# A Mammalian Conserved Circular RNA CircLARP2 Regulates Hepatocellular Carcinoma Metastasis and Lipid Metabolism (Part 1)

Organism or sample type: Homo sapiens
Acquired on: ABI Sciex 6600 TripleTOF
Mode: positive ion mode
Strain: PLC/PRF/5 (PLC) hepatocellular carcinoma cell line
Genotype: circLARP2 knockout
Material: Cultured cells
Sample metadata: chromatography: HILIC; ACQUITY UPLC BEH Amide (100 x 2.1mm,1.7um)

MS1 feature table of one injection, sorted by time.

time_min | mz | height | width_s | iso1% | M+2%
11.91 | 1152.7942 | 1.5e6 | 6 | - | -
11.91 | 878.6011 | 1.5e6 | 6 | - | -
11.92 | 1154.0752 | 2.7e6 | 5 | 89 | -
11.92 | 800.5554 | 2.4e6 | 6 | - | -
11.93 | 588.5313 | 1.5e7 | 5 | 37 | 8
11.93 | 862.6281 | 1.4e7 | 6 | 52 | -
11.93 | 868.6188 | 4.5e6 | 5 | - | -
11.93 | 282.2785 | 3.5e6 | 11 | - | -
11.95 | 720.5520 | 1.5e7 | 6 | 45 | 9
11.95 | 823.6393 | 1.5e7 | 12 | - | -
11.95 | 818.5969 | 5.3e6 | 11 | 51 | -
11.95 | 580.5374 | 3.5e6 | 5 | - | -
11.95 | 637.5558 | 3.0e6 | 8 | - | -
11.95 | 636.5551 | 2.3e6 | 9 | - | -
11.95 | 1590.2403 | 1.9e6 | 10 | - | -
11.95 | 1638.2705 | 1.9e6 | 6 | - | -
11.95 | 808.5802 | 1.7e6 | 11 | - | -
11.95 | 551.5503 | 1.5e6 | 6 | - | -
11.96 | 337.2730 | 2.4e6 | 14 | - | -
11.96 | 641.5103 | 1.6e6 | 5 | - | -
11.97 | 690.5411 | 3.0e6 | 7 | 34 | -
11.98 | 601.5179 | 1.9e6 | 14 | 55 | -
11.98 | 1540.1322 | 1.8e6 | 8 | - | -
11.98 | 1524.1343 | 1.7e6 | 7 | 110 | -
12.00 | 1532.1937 | 1.9e6 | 11 | 112 | -
12.00 | 1494.9386 | 1.7e6 | 8 | 88 | -
12.00 | 1522.1727 | 1.5e6 | 8 | 65 | -
12.01 | 1560.1916 | 5.0e6 | 9 | - | -
12.01 | 1506.1589 | 2.0e6 | 11 | 79 | -
12.02 | 1518.1446 | 1.6e7 | 6 | 85 | 44
12.02 | 764.6369 | 8.4e6 | 7 | 54 | 19
12.02 | 782.6489 | 6.4e6 | 6 | 44 | -
12.02 | 1534.1758 | 5.9e6 | 6 | 72 | 37
12.02 | 1500.1340 | 5.0e6 | 8 | 82 | 60
12.02 | 1548.1934 | 5.0e6 | 8 | 73 | 40
12.02 | 1514.1107 | 4.9e6 | 8 | 112 | 52
12.02 | 1586.2095 | 4.6e6 | 8 | 91 | 45
12.02 | 602.5859 | 4.0e6 | 7 | 54 | -
12.02 | 837.6876 | 3.0e6 | 12 | 68 | -
12.02 | 784.5203 | 2.8e6 | 8 | 29 | -
12.02 | 852.6460 | 2.3e6 | 7 | - | -
12.02 | 794.5659 | 2.3e6 | 17 | 61 | -
12.02 | 1116.7760 | 2.1e6 | 6 | - | -
12.02 | 341.3045 | 1.9e6 | 10 | - | -
12.02 | 1544.1695 | 1.9e6 | 8 | 87 | -
12.02 | 641.6263 | 1.8e6 | 6 | - | -
12.03 | 768.5501 | 2.4e7 | 10 | 42 | -
12.03 | 1462.1199 | 6.3e6 | 7 | 90 | 52
12.03 | 640.6223 | 2.4e6 | 7 | - | -
12.03 | 1354.8918 | 2.4e6 | 4 | - | -
12.03 | 1488.1350 | 2.0e6 | 8 | 85 | 87
12.03 | 773.6524 | 1.9e6 | 5 | - | -
12.03 | 310.3097 | 1.7e6 | 7 | - | -
12.03 | 364.2603 | 1.5e6 | 16 | - | -
12.05 | 1359.8479 | 1.3e7 | 9 | 93 | 38
12.05 | 784.5827 | 1.1e7 | 9 | 45 | -
12.05 | 822.5981 | 9.2e6 | 9 | 59 | -
12.05 | 308.2941 | 6.2e6 | 6 | 31 | -
12.05 | 1561.1984 | 4.6e6 | 11 | 65 | -
12.05 | 575.5370 | 4.5e6 | 6 | 53 | -
12.05 | 643.5652 | 4.0e6 | 5 | 38 | -
12.05 | 630.6172 | 3.5e6 | 7 | - | -
12.05 | 1134.7860 | 3.3e6 | 7 | 49 | -
12.05 | 826.6257 | 3.1e6 | 8 | 82 | -
12.05 | 600.5703 | 2.9e6 | 8 | 61 | -
12.05 | 681.5805 | 2.7e6 | 5 | - | -
12.05 | 1319.8556 | 2.5e6 | 8 | 86 | 34
12.05 | 847.6854 | 2.5e6 | 11 | - | -
12.05 | 1569.1697 | 2.1e6 | 5 | - | -
12.05 | 1530.1513 | 2.0e6 | 6 | - | -
12.05 | 688.5501 | 1.9e6 | 6 | 57 | -
12.05 | 898.6874 | 1.7e6 | 4 | - | -
12.05 | 340.2924 | 1.6e6 | 5 | - | -
12.05 | 819.6568 | 1.5e6 | 4 | - | -
12.06 | 738.6225 | 1.3e7 | 5 | 40 | 9
12.06 | 756.6332 | 7.5e6 | 5 | 54 | 13
12.06 | 576.5698 | 4.9e6 | 6 | 39 | -
12.06 | 613.5542 | 3.6e6 | 14 | 37 | -
12.06 | 785.6225 | 3.5e6 | 8 | - | -
12.06 | 917.6814 | 1.7e6 | 7 | - | -
12.06 | 706.5366 | 1.7e6 | 19 | - | -
12.06 | 685.5529 | 1.5e6 | 6 | - | -
12.06 | 482.3236 | 1.5e6 | 8 | - | -
12.07 | 874.6649 | 9.3e6 | 8 | 70 | -
12.07 | 574.5549 | 7.9e6 | 6 | 45 | -
12.07 | 655.5651 | 3.4e6 | 7 | - | -
12.07 | 1594.2114 | 2.4e6 | 7 | 95 | -
12.07 | 555.4909 | 1.9e6 | 6 | - | -
12.07 | 878.6611 | 1.5e6 | 9 | - | -
12.09 | 796.5826 | 1.2e7 | 7 | 53 | -
12.09 | 890.6619 | 5.5e6 | 9 | 59 | -
12.09 | 766.5735 | 3.1e6 | 9 | - | -
12.09 | 812.6114 | 2.5e6 | 15 | - | -
12.09 | 592.5651 | 2.1e6 | 7 | - | -
12.09 | 703.5743 | 2.1e6 | 14 | - | -
12.09 | 1513.9803 | 1.8e6 | 6 | 72 | -
12.10 | 1490.9052 | 9.5e6 | 6 | 86 | 40
12.10 | 1485.9492 | 5.6e6 | 8 | 75 | 39
12.10 | 1450.9122 | 5.0e6 | 6 | 81 | 39
12.12 | 1311.8489 | 6.7e6 | 7 | 79 | 38
